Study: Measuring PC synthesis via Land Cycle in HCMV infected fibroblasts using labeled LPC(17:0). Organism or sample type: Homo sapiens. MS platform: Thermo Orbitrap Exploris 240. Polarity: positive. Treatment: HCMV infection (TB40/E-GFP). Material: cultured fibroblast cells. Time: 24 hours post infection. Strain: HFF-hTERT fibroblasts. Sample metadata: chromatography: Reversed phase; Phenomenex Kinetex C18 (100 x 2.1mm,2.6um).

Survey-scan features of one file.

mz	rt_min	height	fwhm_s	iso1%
1417.161	11.73	1.7e5	3	58
697.591	11.73	1.4e5	5	-
1412.205	11.73	1.4e5	3	-
698.595	11.73	1.4e5	3	-
947.788	11.73	1.4e5	7	-
992.863	11.73	1.4e5	8	61
787.560	11.73	1.1e5	4	-
569.366	11.73	9.8e4	28	-
442.295	11.73	8.5e4	23	-
663.611	11.73	7.1e4	28	-
1110.853	11.73	7.0e4	3	-
599.503	11.73	6.5e4	7	-
209.201	11.73	6.3e4	25	-
488.337	11.73	5.4e4	34	-
762.216	11.73	5.1e4	36	-
741.628	11.75	4.4e5	4	61
728.633	11.75	1.2e5	5	59
425.174	11.75	1.1e5	418	-
885.772	11.75	9.3e4	10	-
441.298	11.75	8.9e4	171	-
507.365	11.75	7.7e4	67	-
769.673	11.75	7.0e4	13	-
420.319	11.75	6.9e4	49	-
420.345	11.75	6.3e4	25	-
490.316	11.75	5.3e4	62	-
532.448	11.75	5.1e4	14	-
485.232	11.75	5.0e4	25	-
414.264	11.75	4.7e4	12	-
965.741	11.76	9.9e4	11	-
1048.832	11.76	7.3e4	11	70
277.180	11.76	6.9e4	79	-
379.131	11.76	5.1e4	24	-
447.156	11.77	5.3e4	16	-
775.603	11.77	4.7e4	18	-
919.714	11.79	5.7e5	7	62
860.769	11.79	5.0e5	10	67
925.795	11.79	4.1e5	7	59
892.831	11.79	3.9e5	5	62
1572.428	11.79	3.1e5	4	128
864.800	11.79	2.4e5	5	62
